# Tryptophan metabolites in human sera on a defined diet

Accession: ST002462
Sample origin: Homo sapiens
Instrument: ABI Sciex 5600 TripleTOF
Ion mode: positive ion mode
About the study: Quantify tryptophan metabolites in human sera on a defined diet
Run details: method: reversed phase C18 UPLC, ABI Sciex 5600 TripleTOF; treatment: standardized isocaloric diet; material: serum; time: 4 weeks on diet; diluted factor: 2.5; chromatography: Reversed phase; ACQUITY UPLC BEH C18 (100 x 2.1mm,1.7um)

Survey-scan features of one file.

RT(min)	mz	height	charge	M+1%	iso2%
0.69	109.084	6.7e1	-	-	-
0.69	180.114	4.7e1	-	-	-
0.69	151.090	4.0e1	-	-	-
0.73	169.111	5.9e2	-	-	-
0.73	335.163	4.9e2	1	32	-
0.73	313.071	4.5e2	-	-	-
0.73	84.087	4.4e2	-	-	-
0.73	110.080	4.1e2	-	-	-
0.73	287.102	3.0e2	-	-	-
0.73	492.944	2.1e2	-	-	-
0.73	309.201	1.9e2	-	-	-
0.73	214.079	1.7e2	-	-	-
0.73	157.095	1.5e2	-	-	-
0.73	180.091	1.1e2	-	-	-
0.73	133.109	1.0e2	-	-	-
0.73	275.193	7.3e1	-	-	-
0.73	165.078	7.2e1	-	-	-
0.73	129.114	6.5e1	-	-	-
0.73	181.116	6.3e1	-	-	-
0.73	292.951	4.5e1	-	-	-
0.73	208.078	4.2e1	-	-	-
0.77	114.076	4.5e2	-	-	-
0.77	413.315	4.4e2	1	33	-
0.77	356.102	1.3e2	-	-	-
0.77	421.320	1.1e2	-	-	-
0.77	331.186	1.0e2	-	-	-
0.77	381.068	1.0e2	-	-	-
0.77	277.243	9.8e1	-	-	-
0.77	242.187	7.4e1	-	-	-
0.77	296.977	7.1e1	-	-	-
0.77	329.092	5.7e1	-	-	-
0.81	336.053	5.8e2	-	-	-
0.81	136.060	3.5e2	-	-	-
0.81	207.071	1.4e2	-	-	-
0.85	491.092	3.5e2	-	-	-
0.85	235.082	3.1e2	-	-	-
0.85	449.064	2.6e2	-	-	-
0.85	343.065	2.2e2	-	-	-
0.85	393.129	1.9e2	-	-	-
0.85	393.342	1.9e2	-	-	-
0.85	158.483	1.8e2	-	-	-
0.85	122.935	1.6e2	-	-	-
0.85	108.957	9.5e1	-	-	-
0.85	216.038	9.0e1	-	-	-
0.85	479.060	8.7e1	-	-	-
0.85	304.294	7.6e1	-	-	-
0.88	244.951	5.6e2	-	-	-
0.88	294.041	6.5e1	-	-	-
0.88	309.237	6.4e1	-	-	-
0.88	282.073	6.0e1	-	-	-
0.96	189.153	2.3e2	-	-	-
1.00	145.062	3.7e2	-	-	-
1.00	297.044	1.4e2	-	-	-
1.00	109.038	1.1e2	-	-	-
1.04	278.152	4.5e2	-	-	-
1.04	219.070	2.3e2	-	-	-
1.04	204.106	2.0e2	-	-	-
1.04	298.088	2.0e2	-	-	-
1.08	148.110	3.1e2	-	-	-
1.08	129.066	1.5e2	-	-	-
1.08	215.159	1.3e2	-	-	-
1.11	155.059	4.9e2	-	-	-
1.11	158.975	4.1e2	-	-	-
1.11	96.968	3.4e2	-	-	-
1.11	130.978	3.3e2	-	-	-
1.11	127.050	2.6e2	-	-	-
1.11	112.965	2.0e2	-	-	-
1.11	142.099	1.5e2	-	-	-
1.11	103.046	1.0e2	-	-	-
1.11	189.092	9.5e1	-	-	-
1.15	172.112	6.7e1	-	-	-
1.23	91.061	5.9e2	-	-	-
1.23	95.056	4.7e2	-	-	-
1.23	262.193	4.4e2	-	-	-
1.23	220.204	1.7e2	-	-	-
1.23	135.055	9.3e1	-	-	-
1.23	114.980	7.7e1	-	-	-
1.27	186.076	6.1e2	-	-	-
1.27	113.044	5.6e2	-	-	-
1.27	284.131	3.4e2	-	-	-
1.27	292.136	3.1e2	-	-	-
1.27	146.095	3.0e2	-	-	-
1.27	69.074	2.9e2	-	-	-
1.27	155.098	9.9e1	-	-	-
1.27	128.962	6.7e1	-	-	-
1.27	268.136	6.7e1	-	-	-
1.31	131.704	1.4e2	-	-	-
1.31	143.094	8.1e1	-	-	-
1.31	368.349	6.5e1	-	-	-
1.34	128.045	1.1e2	-	-	-
1.34	217.130	1.1e2	-	-	-
1.34	129.029	9.3e1	-	-	-
1.38	235.192	1.2e2	-	-	-
1.46	307.079	3.5e2	-	-	-
1.46	154.098	2.6e2	-	-	-
1.46	258.993	1.7e2	-	-	-
1.46	374.114	1.7e2	-	-	-
1.46	134.118	1.6e2	-	-	-
1.46	282.311	1.6e2	-	-	-
1.46	186.165	1.5e2	-	-	-
